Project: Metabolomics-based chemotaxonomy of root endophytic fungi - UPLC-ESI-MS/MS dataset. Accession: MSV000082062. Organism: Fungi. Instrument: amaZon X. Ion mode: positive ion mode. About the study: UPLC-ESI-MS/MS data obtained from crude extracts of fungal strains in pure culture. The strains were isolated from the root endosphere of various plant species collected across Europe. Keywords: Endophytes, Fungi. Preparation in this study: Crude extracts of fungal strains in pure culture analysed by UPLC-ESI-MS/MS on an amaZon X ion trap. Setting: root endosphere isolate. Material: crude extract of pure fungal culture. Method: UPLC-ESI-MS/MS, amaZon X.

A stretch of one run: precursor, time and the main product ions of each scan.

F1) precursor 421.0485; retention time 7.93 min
M/Z | rel. int.
217.1845 | 4.7
293.2708 | 5.5
303.0205 | 4.7
318.1324 | 7.5
330.0550 | 4.5
331.1652 | 9.6
333.1382 | 14.4
335.0602 | 4.9
347.1254 | 86.0
348.1513 | 26.8
349.1776 | 15.0
359.1804 | 6.2
361.1086 | 5.8
375.1178 | 8.4
376.1404 | 9.0
380.2026 | 9.4
385.1832 | 11.1
393.1950 | 16.2
401.1564 | 45.3
402.2073 | 22.4
403.1917 | 100.0
404.2220 | 13.4

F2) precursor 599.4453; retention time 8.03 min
M/Z | rel. int.
291.1550 | 9.8
293.2283 | 9.6
401.1143 | 15.4
403.2607 | 15.5
405.1492 | 100.0
406.1031 | 16.9
411.3485 | 9.4
427.3875 | 18.5
429.2865 | 15.6
430.3076 | 11.7
511.2593 | 8.4
545.3138 | 21.5
546.1932 | 10.6
555.2568 | 10.4
563.2750 | 25.1
564.2844 | 10.5
579.2797 | 14.3
580.2128 | 33.2
581.2837 | 99.3
582.2706 | 32.0
583.3007 | 15.5
597.9377 | 32.2

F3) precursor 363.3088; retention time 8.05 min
M/Z | rel. int.
159.1477 | 8.2
195.0761 | 7.5
197.0992 | 11.5
209.1387 | 12.2
211.1289 | 7.6
235.1073 | 14.1
241.1046 | 9.4
253.1360 | 11.6
261.0843 | 7.4
265.0791 | 6.7
277.0683 | 8.2
303.1544 | 13.1
307.1021 | 8.7
317.1991 | 29.1
318.1539 | 7.3
319.1499 | 6.9
327.1819 | 13.7
335.1891 | 30.1
336.1637 | 6.4
343.1425 | 15.9
345.1614 | 100.0
346.1610 | 18.5

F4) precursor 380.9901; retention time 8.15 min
M/Z | rel. int.
197.0520 | 8.2
235.1086 | 7.8
253.1080 | 21.2
271.0911 | 10.7
279.1723 | 8.2
281.1100 | 9.6
289.1625 | 8.7
295.1368 | 7.3
299.0914 | 45.3
303.1430 | 7.9
307.1182 | 15.2
321.1760 | 9.7
325.1580 | 8.5
335.2142 | 18.4
337.1125 | 7.4
343.2072 | 7.8
345.1494 | 29.5
347.1201 | 36.5
361.1460 | 39.9
362.1869 | 8.0
363.1975 | 100.0
364.1925 | 18.2

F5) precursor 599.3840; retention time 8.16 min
M/Z | rel. int.
289.2066 | 3.3
291.2554 | 9.7
309.1320 | 3.6
331.1531 | 3.1
333.1873 | 7.8
401.1797 | 9.8
402.2288 | 8.7
403.1689 | 29.0
404.1783 | 7.4
405.1696 | 86.6
406.1409 | 14.1
409.1688 | 4.6
427.3440 | 5.5
431.2354 | 3.3
485.1718 | 3.1
545.3367 | 4.9
563.2203 | 7.8
579.2700 | 10.1
580.3057 | 10.1
581.3189 | 100.0
582.3776 | 30.7
583.3080 | 3.6

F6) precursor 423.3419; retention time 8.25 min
M/Z | rel. int.
197.1468 | 14.6
222.9907 | 15.3
227.1091 | 24.1
283.2093 | 14.3
293.1168 | 17.4
295.0643 | 76.0
311.1780 | 16.7
340.0770 | 18.7
351.1088 | 100.0
361.8972 | 29.6
363.1441 | 31.2
369.1224 | 66.4
370.1357 | 37.1
375.0705 | 14.3
387.1833 | 26.7
391.1786 | 29.1
403.2217 | 28.0
404.2093 | 27.0
404.3747 | 29.0
405.2856 | 37.4
406.2462 | 18.1
407.2566 | 20.4

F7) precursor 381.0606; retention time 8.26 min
M/Z | rel. int.
235.1222 | 10.1
253.1193 | 14.4
265.1081 | 13.8
279.1501 | 19.4
281.1215 | 32.3
289.1007 | 12.1
293.1691 | 17.1
303.1259 | 18.7
305.1606 | 12.5
307.1534 | 20.8
319.2150 | 13.5
325.1679 | 10.7
327.1887 | 10.4
329.1133 | 12.7
333.1793 | 12.0
335.1882 | 16.7
343.2130 | 19.6
345.1818 | 29.9
347.1518 | 50.2
361.1582 | 100.0
362.1547 | 25.6
363.1803 | 69.2

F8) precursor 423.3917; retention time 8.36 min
M/Z | rel. int.
157.0739 | 6.9
211.1026 | 7.0
213.0916 | 9.6
251.0365 | 9.7
265.1064 | 6.9
279.1418 | 6.7
295.0986 | 8.2
322.2063 | 8.2
351.1678 | 9.7
360.0970 | 6.7
361.1835 | 9.4
362.1823 | 8.4
366.1384 | 10.2
367.1999 | 7.9
373.3656 | 8.8
378.1299 | 6.9
387.2203 | 13.9
396.2489 | 8.9
404.2740 | 25.1
405.2134 | 51.5
406.2416 | 100.0
407.2527 | 12.0

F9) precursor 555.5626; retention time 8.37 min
M/Z | rel. int.
215.0435 | 4.5
219.1126 | 5.7
265.0663 | 6.2
307.1086 | 4.8
319.0978 | 34.0
321.1063 | 4.8
323.1508 | 6.6
361.1320 | 51.8
461.2097 | 5.9
477.1421 | 6.7
483.1005 | 9.1
485.2951 | 6.1
493.1262 | 18.8
494.1697 | 4.9
511.1535 | 11.5
519.2289 | 25.1
521.1613 | 8.1
527.1229 | 7.5
536.2337 | 7.7
537.1784 | 100.0
538.1892 | 32.8
539.2241 | 10.2

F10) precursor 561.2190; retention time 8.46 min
M/Z | rel. int.
244.9789 | 6.0
273.0076 | 11.5
298.9864 | 6.1
471.0887 | 10.7
475.0800 | 4.2
481.0518 | 32.9
482.0702 | 6.0
487.0991 | 7.0
489.0826 | 5.7
497.0675 | 47.2
498.0258 | 19.7
499.0555 | 53.0
500.0685 | 16.5
515.0271 | 23.7
515.9927 | 7.6
517.0487 | 7.9
525.0175 | 33.2
525.9847 | 9.1
542.2364 | 4.9
543.0217 | 100.0
544.0391 | 38.1
545.0028 | 7.9

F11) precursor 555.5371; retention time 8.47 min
M/Z | rel. int.
229.1125 | 15.0
319.1238 | 13.6
352.1650 | 33.0
361.1102 | 100.0
362.1219 | 25.8
384.1607 | 12.1
385.1819 | 14.6
475.1882 | 11.9
491.1256 | 8.9
493.1151 | 15.3
494.3357 | 8.9
511.2114 | 14.9
519.1550 | 12.8
520.1578 | 9.4
522.2310 | 12.9
528.1192 | 13.0
529.3350 | 9.2
536.2397 | 34.3
537.1715 | 97.6
538.2366 | 54.3
538.4595 | 10.0
539.1755 | 31.8

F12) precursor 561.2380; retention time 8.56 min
M/Z | rel. int.
273.0240 | 11.7
291.1779 | 33.9
299.0330 | 5.8
312.9904 | 6.5
471.0938 | 10.4
481.0499 | 37.2
482.0215 | 11.3
487.0164 | 5.5
496.9941 | 44.6
498.0111 | 16.0
499.0478 | 40.3
500.0258 | 17.5
514.9922 | 18.6
516.0154 | 6.5
517.0446 | 9.2
524.9919 | 30.0
525.9546 | 8.4
541.1970 | 9.5
542.2823 | 13.1
543.0422 | 100.0
544.0039 | 31.1
545.1102 | 12.3

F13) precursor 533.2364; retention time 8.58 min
M/Z | rel. int.
223.0252 | 15.9
225.0798 | 11.6
315.1363 | 36.6
316.1455 | 9.9
331.1980 | 10.9
335.1716 | 14.3
347.1664 | 11.0
349.2143 | 8.7
403.2884 | 8.2
447.1985 | 8.4
453.0170 | 7.9
469.0760 | 13.3
489.2860 | 8.2
490.1498 | 9.2
491.2392 | 14.3
497.0103 | 8.5
513.2139 | 30.6
514.1554 | 23.2
515.0355 | 100.0
515.3660 | 22.4
516.1128 | 36.4
517.0212 | 8.6

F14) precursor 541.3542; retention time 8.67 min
M/Z | rel. int.
470.0344 | 2.2
471.0948 | 3.8
485.0442 | 26.7
486.0089 | 6.4
490.9205 | 2.5
497.9874 | 7.2
498.9907 | 100.0
499.9968 | 26.7
501.0132 | 5.0
513.0037 | 82.8
514.0220 | 28.9
515.0178 | 4.3
522.9066 | 3.4
525.9076 | 13.5
526.8985 | 3.2

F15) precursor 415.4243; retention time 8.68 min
M/Z | rel. int.
115.0204 | 2.6
117.0111 | 3.1
119.1218 | 100.0
120.1018 | 7.1
127.0398 | 4.1
133.0489 | 12.7
145.0179 | 2.3
246.9618 | 8.5
258.9986 | 5.3
276.9972 | 6.6
279.0316 | 5.5
295.0852 | 30.2
296.0960 | 2.0
369.1926 | 2.6
380.2789 | 2.2
395.2513 | 2.1
396.2228 | 2.9
397.1475 | 18.6
398.2575 | 7.3

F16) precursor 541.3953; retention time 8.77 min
M/Z | rel. int.
319.1597 | 3.1
329.1520 | 4.6
347.1380 | 14.8
365.1393 | 3.0
444.0985 | 3.2
469.9953 | 3.6
485.0460 | 20.8
486.0291 | 4.4
497.0119 | 3.4
498.0617 | 5.8
499.0076 | 100.0
500.0148 | 25.6
501.0665 | 5.1
513.0070 | 90.6
514.0012 | 27.8
514.9694 | 5.3
522.2029 | 3.3
522.9919 | 9.7
523.9957 | 2.9
524.9887 | 28.8
525.9631 | 13.5
526.9398 | 3.5

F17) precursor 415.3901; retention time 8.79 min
M/Z | rel. int.
119.1122 | 100.0
120.0452 | 16.6
133.1188 | 14.3
151.0385 | 5.5
199.0739 | 5.1
245.7721 | 4.3
277.0119 | 14.5
279.0652 | 4.8
295.0645 | 38.5
296.0721 | 4.3
310.2097 | 4.2
311.1469 | 5.3
351.2025 | 4.6
361.1400 | 7.8
368.2102 | 6.5
371.1886 | 4.4
379.2172 | 18.9
395.2360 | 8.3
396.1943 | 13.3
397.1376 | 57.0
398.1075 | 8.6
408.1261 | 6.8

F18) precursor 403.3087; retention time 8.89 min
M/Z | rel. int.
256.2779 | 5.5
315.1069 | 9.2
316.1473 | 21.6
318.1013 | 6.6
329.1891 | 6.2
330.1439 | 14.6
341.1332 | 6.0
343.1699 | 6.9
345.1444 | 23.4
348.0593 | 5.7
357.2864 | 12.5
366.2006 | 6.6
367.1722 | 17.2
371.1737 | 5.4
374.2162 | 7.6
375.1991 | 19.1
376.0987 | 6.5
383.2241 | 18.7
384.2009 | 20.1
385.1385 | 100.0
386.1815 | 30.0
392.7093 | 8.1

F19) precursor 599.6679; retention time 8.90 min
M/Z | rel. int.
291.2181 | 7.6
293.1745 | 7.7
363.1903 | 3.7
401.1623 | 11.1
402.2296 | 3.7
403.1896 | 100.0
404.2035 | 41.4
405.2045 | 25.2
406.2995 | 5.1
409.2454 | 5.7
410.2598 | 5.4
427.3162 | 3.7
429.3117 | 11.6
529.2803 | 5.5
545.2214 | 4.2
555.2489 | 4.6
563.2500 | 10.6
565.3408 | 9.2
580.3021 | 3.6
581.3481 | 51.9
582.3464 | 12.9
583.3495 | 49.8

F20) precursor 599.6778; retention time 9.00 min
M/Z | rel. int.
291.1455 | 15.4
293.2101 | 15.4
309.2168 | 10.5
311.1346 | 7.0
319.2672 | 7.6
391.2577 | 7.5
403.1855 | 62.4
404.2251 | 25.2
405.2053 | 20.9
421.1565 | 13.2
427.2976 | 14.7
438.3309 | 6.9
547.2760 | 11.3
555.2286 | 11.5
563.4122 | 15.0
564.3022 | 10.2
565.3809 | 12.8
580.3583 | 31.4
581.2721 | 100.0
581.4487 | 16.2
582.2988 | 48.3
583.3381 | 89.6

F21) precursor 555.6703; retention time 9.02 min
M/Z | rel. int.
203.0472 | 5.8
263.1328 | 8.7
303.0726 | 6.0
321.0919 | 12.4
333.1575 | 6.3
349.1141 | 5.9
361.1166 | 10.1
403.1878 | 5.9
419.0862 | 6.9
449.2348 | 10.0
463.1965 | 14.8
477.1870 | 25.5
481.1998 | 12.8
493.2243 | 12.0
495.1599 | 11.5
503.1851 | 13.0
511.2184 | 19.5
521.1984 | 22.3
536.2864 | 17.9
537.2129 | 15.3
538.1995 | 12.1
539.1893 | 100.0

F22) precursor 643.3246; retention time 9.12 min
M/Z | rel. int.
329.0726 | 14.4
331.0933 | 53.3
332.1939 | 20.7
348.0558 | 20.3
349.0322 | 13.6
441.2663 | 20.3
445.1657 | 13.3
447.1892 | 22.0
537.1854 | 12.6
555.2156 | 16.3
556.3005 | 13.0
576.1740 | 12.3
581.2528 | 19.3
582.2524 | 13.6
587.6769 | 12.1
599.3043 | 24.6
606.2536 | 17.0
607.3135 | 14.1
623.2935 | 88.1
624.2727 | 68.7
625.2754 | 100.0
626.2877 | 68.9

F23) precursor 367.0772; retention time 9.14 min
M/Z | rel. int.
157.0320 | 9.9
185.1371 | 9.7
187.0695 | 11.8
225.0465 | 13.4
239.0923 | 12.5
251.1048 | 8.2
265.2125 | 14.2
288.0722 | 8.7
291.1356 | 16.1
297.1675 | 8.4
305.1471 | 17.3
307.2095 | 36.0
309.0480 | 15.4
317.1992 | 34.4
319.1983 | 15.4
321.2245 | 17.6
329.1239 | 12.8
331.1246 | 25.3
337.1303 | 13.8
347.1482 | 87.9
348.1634 | 31.4
349.2026 | 100.0

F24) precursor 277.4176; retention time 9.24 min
M/Z | rel. int.
121.1294 | 22.6
123.1238 | 18.9
135.1467 | 14.2
147.1303 | 22.4
149.1347 | 15.5
159.1226 | 9.9
163.1228 | 11.6
171.1028 | 26.0
175.0895 | 20.7
177.1160 | 10.7
185.0800 | 10.7
189.0848 | 27.2
193.1040 | 18.0
195.0850 | 10.9
203.0616 | 9.7
207.1104 | 42.7
217.1715 | 52.3
221.1295 | 21.7
231.2058 | 30.4
241.1411 | 100.0
242.1556 | 13.8
259.1573 | 94.9

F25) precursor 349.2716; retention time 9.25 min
M/Z | rel. int.
121.1218 | 8.6
145.0505 | 9.7
171.0477 | 11.0
177.1507 | 13.2
189.1117 | 11.9
200.9409 | 6.7
201.1514 | 7.2
203.0505 | 16.4
215.0693 | 7.8
232.1073 | 8.1
295.1457 | 8.8
301.1869 | 12.9
307.1938 | 8.3
311.1187 | 15.1
312.0817 | 8.0
313.1857 | 20.3
315.1163 | 6.7
321.2668 | 8.5
327.9299 | 8.5
329.2480 | 33.1
330.0941 | 68.6
331.1154 | 100.0

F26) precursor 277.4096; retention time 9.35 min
M/Z | rel. int.
121.1127 | 13.1
135.1129 | 18.3
147.0903 | 19.8
149.0812 | 24.5
157.0572 | 11.7
161.1182 | 19.6
163.0919 | 11.7
171.0392 | 28.6
175.1266 | 24.1
185.0597 | 13.7
189.0957 | 20.0
193.1140 | 14.3
195.0610 | 10.0
203.1956 | 11.4
207.1207 | 46.0
217.1659 | 56.6
221.0908 | 18.3
231.1765 | 23.7
241.1505 | 84.3
257.0653 | 10.8
259.1802 | 100.0
260.1231 | 10.8

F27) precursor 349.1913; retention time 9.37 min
M/Z | rel. int.
171.1261 | 11.0
211.2258 | 16.1
213.0461 | 10.3
223.0525 | 16.1
225.1279 | 10.4
235.1347 | 25.5
239.1372 | 19.5
250.0880 | 12.2
291.1561 | 9.7
293.1165 | 19.0
303.2137 | 10.0
305.1595 | 14.8
311.0606 | 15.2
313.1796 | 16.4
314.2328 | 10.8
318.0727 | 10.7
319.1101 | 13.3
321.2352 | 15.4
329.1656 | 100.0
330.1018 | 17.0
331.1755 | 88.8
332.0687 | 15.1

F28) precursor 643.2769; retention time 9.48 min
M/Z | rel. int.
315.1707 | 8.5
331.1124 | 11.5
333.2149 | 7.9
349.1562 | 6.0
350.0876 | 4.7
377.1224 | 5.4
445.2288 | 5.5
510.2573 | 6.1
581.2161 | 5.8
591.5558 | 4.9
597.1758 | 8.9
599.2004 | 6.4
600.1575 | 7.9
605.3765 | 12.9
606.3660 | 4.9
607.3268 | 6.0
609.3658 | 6.1
623.3337 | 100.0
624.3345 | 55.0
625.3857 | 45.8
626.3375 | 29.1
643.2698 | 80.7

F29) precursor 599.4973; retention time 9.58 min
M/Z | rel. int.
291.1008 | 6.0
295.1892 | 5.0
334.1649 | 4.6
401.1935 | 5.4
402.1050 | 6.5
403.1698 | 100.0
404.1562 | 25.7
404.3454 | 6.3
405.2048 | 26.6
427.1730 | 6.0
429.3235 | 6.6
449.2327 | 5.0
483.2604 | 4.2
526.3580 | 5.0
541.1838 | 4.8
545.3051 | 8.3
555.2036 | 6.1
563.3174 | 9.5
580.3019 | 13.3
581.2876 | 65.4
582.2587 | 28.1
583.4003 | 14.9

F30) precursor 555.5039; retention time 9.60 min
M/Z | rel. int.
289.1233 | 100.0
290.1470 | 15.1
307.1611 | 17.1
321.1286 | 23.2
334.2604 | 31.3
361.1517 | 21.7
405.1365 | 17.8
415.2392 | 28.4
425.1775 | 23.4
459.2284 | 31.4
477.2381 | 17.5
495.1908 | 21.0
503.1851 | 24.6
504.2579 | 34.9
505.2541 | 19.3
508.2618 | 15.9
511.1729 | 29.0
521.2040 | 47.0
536.3275 | 28.7
537.1814 | 75.7
538.2202 | 25.9
539.1891 | 79.5

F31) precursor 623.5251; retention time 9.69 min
M/Z | rel. int.
240.9999 | 7.2
354.0173 | 7.3
369.0944 | 52.9
370.0999 | 12.1
423.1778 | 100.0
424.1937 | 16.8
441.0742 | 7.1
477.2002 | 53.9
478.2645 | 8.0
480.2405 | 5.5
495.1771 | 49.7
495.3272 | 11.4
517.3665 | 5.5
522.3345 | 5.2
551.1957 | 65.1
552.1558 | 13.2
553.1855 | 7.3
569.1869 | 73.3
570.0853 | 6.6
571.1582 | 8.7
604.2471 | 9.0
605.2397 | 6.8

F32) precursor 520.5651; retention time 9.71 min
M/Z | rel. int.
184.0409 | 100.0
185.0595 | 5.5
297.3660 | 2.5
332.0375 | 2.5
333.1578 | 4.5
334.1794 | 2.0
336.3031 | 2.3
361.1468 | 2.3
391.2372 | 2.5
409.3659 | 3.9
433.2825 | 2.6
435.2947 | 2.7
449.3395 | 2.1
450.2310 | 2.2
475.0054 | 2.6
501.2261 | 4.5
502.2973 | 89.3
503.3069 | 26.0
504.1967 | 2.5

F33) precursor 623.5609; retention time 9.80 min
M/Z | rel. int.
315.0901 | 39.3
331.1060 | 36.0
343.1165 | 16.6
351.1091 | 19.3
369.0946 | 51.6
379.1693 | 16.6
420.1704 | 21.8
423.1770 | 100.0
424.2157 | 30.9
435.1913 | 20.0
477.2656 | 52.5
478.2437 | 16.9
495.1965 | 65.8
551.1743 | 97.6
562.2123 | 38.9
569.1764 | 95.8
584.1328 | 16.1
587.2598 | 20.9
604.3373 | 30.8
605.2284 | 55.9
606.2789 | 39.8
607.1616 | 30.5

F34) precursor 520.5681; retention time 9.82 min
M/Z | rel. int.
184.0423 | 32.6
185.0376 | 2.1
236.0514 | 3.3
315.1216 | 2.2
337.1758 | 2.3
365.1174 | 2.4
500.1878 | 2.3
501.2067 | 4.7
502.2989 | 100.0
503.2604 | 33.2
504.2919 | 7.6

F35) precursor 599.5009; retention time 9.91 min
M/Z | rel. int.
291.1439 | 10.6
375.3562 | 11.0
403.1986 | 100.0
404.2039 | 32.9
405.2148 | 27.5
427.3403 | 11.8
429.2253 | 10.3
453.2189 | 14.9
511.3089 | 48.5
512.3129 | 19.5
537.3339 | 17.6
539.3088 | 14.8
545.3245 | 10.5
547.2694 | 12.4
555.3860 | 10.0
557.1635 | 12.5
564.3289 | 11.1
565.3840 | 17.5
580.3426 | 31.5
581.3160 | 76.3
582.3380 | 67.2
583.3594 | 33.8

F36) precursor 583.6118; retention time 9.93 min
M/Z | rel. int.
291.1478 | 57.7
293.1949 | 35.7
333.1498 | 33.1
387.2094 | 15.0
401.1934 | 15.6
410.2670 | 18.5
413.3448 | 54.7
419.2468 | 17.4
435.2467 | 19.4
445.1912 | 19.6
453.2831 | 25.9
471.2583 | 26.3
473.2288 | 46.7
501.2727 | 16.1
511.3222 | 23.7
529.2932 | 27.0
547.3628 | 47.7
548.4289 | 20.6
564.2363 | 28.4
565.2754 | 100.0
566.2875 | 42.1
567.3409 | 35.6

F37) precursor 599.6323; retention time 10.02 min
M/Z | rel. int.
291.1762 | 10.6
293.1660 | 10.0
309.1383 | 7.7
402.2050 | 10.0
403.2137 | 24.9
404.1154 | 9.4
409.2563 | 11.1
427.3181 | 14.4
429.2998 | 10.2
467.2810 | 8.5
483.4169 | 10.5
484.2599 | 7.9
511.3530 | 12.0
537.2214 | 7.1
555.1688 | 10.5
563.2413 | 10.2
563.4809 | 11.4
565.2869 | 11.2
580.3683 | 16.3
581.3154 | 100.0
582.3760 | 55.7
583.3569 | 39.7

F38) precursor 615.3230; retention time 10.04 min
M/Z | rel. int.
293.3540 | 8.6
323.1213 | 16.1
347.1888 | 6.5
379.2342 | 7.3
385.2157 | 9.4
429.3545 | 19.2
441.2367 | 7.6
443.2824 | 11.8
445.2075 | 11.3
460.2804 | 7.1
515.1622 | 6.6
527.2306 | 6.4
555.2604 | 6.6
561.3265 | 10.5
562.2133 | 7.4
579.3352 | 23.7
580.2784 | 11.8
583.3121 | 6.4
596.3633 | 39.9
597.3337 | 100.0
598.3312 | 39.0
599.3328 | 11.8

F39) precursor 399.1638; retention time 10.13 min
M/Z | rel. int.
142.9642 | 3.2
199.0412 | 48.7
200.0236 | 3.5
224.9809 | 2.3
296.2960 | 40.5
297.3192 | 5.4
299.1151 | 100.0
300.0966 | 11.3
341.1599 | 2.4
363.1910 | 2.8
379.2393 | 7.3
380.2953 | 2.7
381.2913 | 2.8

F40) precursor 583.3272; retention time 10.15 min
M/Z | rel. int.
291.1793 | 76.9
333.1537 | 56.4
334.1729 | 26.1
379.2005 | 20.6
385.1627 | 68.7
386.1694 | 29.4
387.2070 | 34.8
389.1709 | 22.1
413.3229 | 43.2
415.2977 | 20.3
435.3117 | 28.7
453.2309 | 28.1
471.2228 | 21.5
473.2858 | 32.1
501.0962 | 26.2
511.2571 | 22.5
547.3323 | 84.6
548.3601 | 35.2
564.2122 | 43.1
565.3257 | 100.0
566.3354 | 20.3
567.3008 | 23.2

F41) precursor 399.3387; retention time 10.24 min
M/Z | rel. int.
199.0006 | 59.2
225.1385 | 17.6
255.0734 | 14.1
275.0891 | 14.4
279.2462 | 17.5
281.2225 | 18.7
296.2551 | 81.2
299.0579 | 100.0
299.1988 | 12.8
300.1914 | 24.0
303.1241 | 18.2
307.2323 | 14.8
309.1362 | 17.0
317.2335 | 14.9
335.1681 | 22.8
345.1859 | 16.6
353.2624 | 20.9
363.1719 | 40.5
379.2061 | 28.3
380.1983 | 27.7
381.1827 | 96.2
382.2040 | 26.4

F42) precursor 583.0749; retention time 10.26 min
M/Z | rel. int.
195.0141 | 6.1
291.1509 | 7.3
315.1347 | 5.9
317.1326 | 7.1
329.1002 | 6.6
330.0985 | 3.5
333.2036 | 8.1
371.1579 | 6.6
385.1701 | 100.0
386.1400 | 33.3
387.1916 | 27.8
388.1894 | 6.6
403.2060 | 6.9
413.3129 | 5.6
417.2770 | 4.4
471.2418 | 3.7
473.3395 | 4.0
547.2865 | 5.6
563.1669 | 12.8
564.1624 | 3.7
565.3479 | 13.7
566.2400 | 7.3

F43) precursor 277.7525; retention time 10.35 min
M/Z | rel. int.
107.1169 | 29.6
121.1220 | 62.8
129.0465 | 21.5
135.0829 | 40.6
147.1016 | 36.5
149.0969 | 100.0
150.1321 | 21.0
159.1364 | 23.2
161.1558 | 50.9
163.1345 | 59.5
171.1067 | 32.5
175.1329 | 71.5
177.1904 | 37.4
179.0850 | 29.3
189.1322 | 21.5
193.0734 | 40.4
217.1901 | 26.5
221.1243 | 50.2
231.1514 | 61.3
235.0924 | 22.7
241.1528 | 68.5
259.1698 | 98.4

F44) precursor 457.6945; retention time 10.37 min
M/Z | rel. int.
158.0596 | 12.5
221.0198 | 3.6
317.1154 | 4.7
319.0696 | 3.1
329.2230 | 5.2
330.0232 | 4.4
334.2537 | 3.7
377.1855 | 4.5
378.2033 | 3.3
379.1356 | 6.2
380.2866 | 33.0
381.3010 | 12.3
397.1165 | 3.5
398.3155 | 100.0
399.3104 | 22.5
412.2898 | 3.9
413.2732 | 3.9
421.2111 | 5.3
423.2254 | 6.6
439.1767 | 14.1
440.1593 | 4.4
441.2216 | 10.9

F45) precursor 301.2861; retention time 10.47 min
M/Z | rel. int.
135.0218 | 14.5
149.1170 | 17.1
170.9039 | 13.2
197.0335 | 32.4
200.0845 | 38.4
214.8355 | 32.0
225.1793 | 25.1
229.0810 | 17.5
239.9281 | 19.7
244.9755 | 87.0
252.3013 | 31.8
253.2095 | 12.0
254.2066 | 22.5
255.0573 | 47.4
265.1642 | 34.3
270.0530 | 11.9
271.1131 | 42.9
281.2243 | 44.1
281.8680 | 12.5
282.1475 | 100.0
283.2106 | 43.4
290.2095 | 25.3

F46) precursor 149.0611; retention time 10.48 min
M/Z | rel. int.
119.1155 | 100.0

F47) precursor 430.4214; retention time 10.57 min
M/Z | rel. int.
199.0240 | 4.6
205.1884 | 4.6
206.0881 | 14.3
208.1266 | 5.5
229.1532 | 3.7
231.2095 | 3.8
252.1778 | 4.3
300.1409 | 16.5
302.1635 | 10.0
304.2006 | 5.4
318.1693 | 15.4
325.2196 | 6.9
328.2221 | 5.7
342.2173 | 3.7
372.1974 | 4.9
384.3107 | 3.8
393.2893 | 37.4
394.3221 | 15.3
402.2978 | 7.3
411.2947 | 33.4
412.2825 | 100.0
413.2855 | 35.4

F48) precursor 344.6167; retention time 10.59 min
M/Z | rel. int.
102.0766 | 48.0
120.1044 | 100.0
155.0588 | 5.1
209.1169 | 3.7
240.1734 | 6.5
250.9907 | 2.9
281.2722 | 3.6
283.1984 | 9.7
285.1339 | 3.8
295.1115 | 6.4
298.1233 | 9.3
299.1242 | 4.1
300.3078 | 73.1
301.2852 | 15.1
303.1248 | 3.3
308.1473 | 2.8
309.2423 | 3.4
316.2375 | 5.4
317.2094 | 4.2
325.1355 | 4.0
326.2864 | 14.6
327.1284 | 12.3

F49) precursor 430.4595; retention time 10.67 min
M/Z | rel. int.
205.1730 | 5.0
206.1126 | 15.4
275.1714 | 7.8
285.0872 | 5.3
286.1172 | 8.2
300.0801 | 5.1
302.1386 | 5.2
317.1307 | 5.4
318.1940 | 5.0
328.1227 | 5.9
330.2192 | 4.9
342.2481 | 6.0
366.3885 | 5.7
371.3501 | 7.1
393.3259 | 32.4
394.2151 | 10.9
394.4623 | 6.7
395.2057 | 9.9
402.2812 | 9.2
411.2973 | 39.0
412.3380 | 100.0
413.2845 | 41.6

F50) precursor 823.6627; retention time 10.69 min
M/Z | rel. int.
369.0992 | 6.0
423.1871 | 32.7
424.1677 | 6.2
441.1974 | 5.7
477.2000 | 19.9
495.2215 | 7.5
551.1500 | 9.8
569.2075 | 39.4
570.2188 | 10.4
605.2468 | 8.9
623.2040 | 100.0
624.1945 | 22.5
641.1972 | 7.4
677.2388 | 33.7
678.3275 | 9.6
695.2686 | 21.8
696.2946 | 5.7
751.3061 | 45.1
752.2674 | 15.6
761.3282 | 4.6
769.3016 | 43.8
770.2988 | 16.6

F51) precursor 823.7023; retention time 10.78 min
M/Z | rel. int.
369.1095 | 18.6
423.1945 | 42.5
437.2329 | 13.0
441.1454 | 20.0
477.2061 | 31.5
508.1931 | 16.4
513.2951 | 11.5
551.2924 | 16.0
569.2122 | 48.2
623.2200 | 100.0
624.2481 | 47.1
625.2344 | 14.0
677.3276 | 40.1
678.2984 | 19.8
695.3202 | 22.0
751.3151 | 36.0
769.2965 | 58.5
803.5501 | 27.0
804.4875 | 32.1
805.3823 | 26.7
806.4133 | 23.1
821.3568 | 29.2

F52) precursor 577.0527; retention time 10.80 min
M/Z | rel. int.
363.0754 | 5.9
381.2790 | 4.7
405.2043 | 100.0
406.1899 | 16.2
413.1992 | 7.4
451.2130 | 5.3
455.3617 | 8.7
456.2675 | 6.9
469.2036 | 10.9
470.2410 | 6.9
487.2111 | 4.7
495.2458 | 7.9
497.1285 | 5.6
513.1689 | 12.0
514.2269 | 5.2
531.1705 | 5.4
532.2717 | 4.8
541.0925 | 4.8
558.2740 | 13.1
559.2256 | 90.0
560.2164 | 32.5
575.2168 | 5.0

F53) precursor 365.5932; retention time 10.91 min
M/Z | rel. int.
199.1236 | 6.0
211.1443 | 4.7
213.1643 | 8.6
223.1218 | 5.3
227.1241 | 4.7
237.1646 | 34.5
238.1401 | 9.2
253.1362 | 8.1
279.1757 | 4.2
291.1134 | 10.4
292.1586 | 4.6
293.1358 | 5.7
305.1572 | 9.3
309.0795 | 5.4
319.1974 | 7.1
321.1207 | 9.0
323.1498 | 4.6
329.2026 | 6.0
337.2133 | 5.5
347.2037 | 100.0
348.1937 | 24.1
349.2326 | 7.0

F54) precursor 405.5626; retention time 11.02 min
M/Z | rel. int.
199.0992 | 10.9
219.0456 | 100.0
220.0487 | 16.8
241.0587 | 12.4
280.0794 | 11.4
281.0958 | 11.4
283.2078 | 46.1
285.2666 | 20.4
296.1588 | 11.5
305.1278 | 14.3
313.1485 | 13.0
317.0602 | 10.6
319.1402 | 17.0
333.0736 | 20.6
350.0736 | 34.1
361.0803 | 12.9
377.1483 | 28.0
379.2318 | 10.7
386.1670 | 11.5
387.2508 | 31.7
388.2836 | 22.2
389.1878 | 25.2

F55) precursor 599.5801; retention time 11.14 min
M/Z | rel. int.
255.0535 | 4.3
293.1993 | 4.1
307.2523 | 10.9
308.1839 | 4.8
343.2278 | 5.1
377.2243 | 4.0
383.2370 | 5.4
393.3284 | 4.1
405.2326 | 12.3
409.2656 | 6.9
427.2356 | 9.1
429.2731 | 5.3
483.2972 | 5.2
531.3326 | 4.8
547.4012 | 5.6
555.2548 | 12.1
563.2253 | 12.9
565.3180 | 7.9
580.3282 | 19.2
581.3394 | 100.0
582.3644 | 29.2
583.3663 | 34.6

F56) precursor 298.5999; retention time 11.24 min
M/Z | rel. int.
139.1157 | 19.0
151.0519 | 2.6
167.1158 | 11.3
176.9284 | 7.3
186.9893 | 4.1
190.0504 | 3.6
197.0219 | 14.7
220.0233 | 2.1
227.1155 | 5.2
233.1046 | 33.9
234.1753 | 6.2
239.1787 | 8.6
243.0637 | 4.7
243.3077 | 7.3
245.1469 | 20.6
261.1139 | 12.6
261.2977 | 8.1
263.0843 | 13.4
279.1816 | 100.0
280.0532 | 19.9
280.2809 | 12.6

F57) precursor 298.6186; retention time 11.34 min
M/Z | rel. int.
120.0175 | 3.0
129.0527 | 19.8
130.0528 | 23.2
167.2094 | 29.0
174.1152 | 14.8
197.0845 | 19.0
214.2165 | 46.9
233.1471 | 23.3
241.0917 | 27.6
241.2769 | 10.3
241.9912 | 11.2
243.1782 | 20.9
261.1886 | 65.9
265.3030 | 16.8
273.9282 | 19.8
278.9407 | 23.9
279.1623 | 100.0
279.8920 | 5.6
280.2829 | 31.2
281.1381 | 45.2
282.3028 | 19.4
293.9589 | 9.8

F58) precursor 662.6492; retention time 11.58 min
M/Z | rel. int.
196.0670 | 2.4
218.0841 | 10.2
219.0845 | 4.0
236.0915 | 4.2
336.1415 | 91.3
337.1299 | 16.2
354.1448 | 8.1
355.2334 | 2.5
449.2310 | 28.1
450.1819 | 4.4
451.2101 | 2.3
467.2012 | 3.3
481.1765 | 3.6
482.3221 | 2.2
489.3654 | 2.2
544.3879 | 2.0
549.2366 | 100.0
550.2469 | 27.6
551.1802 | 3.3
618.4258 | 2.2
644.4620 | 2.1

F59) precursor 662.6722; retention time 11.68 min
M/Z | rel. int.
218.0650 | 16.8
236.0908 | 4.9
295.2585 | 4.9
331.2114 | 3.7
336.1563 | 99.9
337.1164 | 13.4
354.1352 | 15.3
449.2277 | 28.7
450.2560 | 5.4
485.2938 | 3.6
521.3630 | 4.9
543.2983 | 4.2
549.2501 | 100.0
550.2671 | 20.7
551.2917 | 12.1
578.3514 | 12.5
618.4865 | 3.5
643.2466 | 6.8
643.5651 | 3.7
644.3837 | 10.1
645.2493 | 6.6
646.3686 | 3.5

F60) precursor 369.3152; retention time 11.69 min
M/Z | rel. int.
135.1142 | 7.8
185.1216 | 8.5
197.1481 | 10.6
199.1150 | 15.1
215.1978 | 14.1
225.0575 | 8.2
229.2375 | 7.5
239.1118 | 16.3
241.1046 | 12.5
243.0962 | 9.8
253.1506 | 14.9
267.1625 | 24.0
269.1066 | 12.4
281.1424 | 9.5
295.1783 | 13.0
313.1888 | 22.9
323.2217 | 77.0
324.3007 | 37.9
333.2043 | 19.2
349.1729 | 16.3
351.2292 | 100.0
352.1953 | 16.0

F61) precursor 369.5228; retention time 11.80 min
M/Z | rel. int.
131.1088 | 13.5
157.0701 | 12.5
171.1408 | 10.4
223.1395 | 14.5
239.0854 | 16.6
241.1344 | 21.2
256.2669 | 13.6
257.1606 | 12.5
267.0983 | 25.0
277.1335 | 10.9
295.1693 | 28.8
301.1396 | 10.9
308.9969 | 12.7
322.2366 | 13.8
323.2886 | 65.6
324.2749 | 78.8
325.3601 | 18.2
333.1861 | 30.4
337.2922 | 16.9
350.3263 | 22.4
351.2256 | 100.0
352.2297 | 28.5

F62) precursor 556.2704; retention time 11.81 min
M/Z | rel. int.
300.0146 | 2.4
301.0578 | 2.2
371.1468 | 2.7
372.2425 | 3.3
401.2221 | 2.2
412.1697 | 2.5
444.1262 | 10.9
445.0592 | 4.1
456.1963 | 4.0
467.1832 | 2.5
495.3802 | 4.1
510.3315 | 2.6
511.2623 | 6.6
513.1651 | 2.3
519.2432 | 2.6
536.3733 | 6.0
537.2528 | 9.0
538.3240 | 100.0
539.3046 | 44.2
542.0839 | 2.3
544.2351 | 2.3
547.1554 | 2.6

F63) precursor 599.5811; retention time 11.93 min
M/Z | rel. int.
281.0635 | 9.8
291.1571 | 12.8
293.2169 | 9.9
306.2348 | 8.9
309.1418 | 20.8
413.2068 | 8.7
417.1969 | 13.4
427.3468 | 12.9
429.2672 | 19.5
461.3304 | 9.7
486.2130 | 9.0
537.1943 | 10.2
546.3754 | 10.4
547.3043 | 22.3
555.2244 | 16.0
563.3098 | 20.6
564.3069 | 9.7
565.3533 | 22.8
580.3400 | 21.2
581.3408 | 100.0
582.3695 | 47.9
583.3568 | 77.3
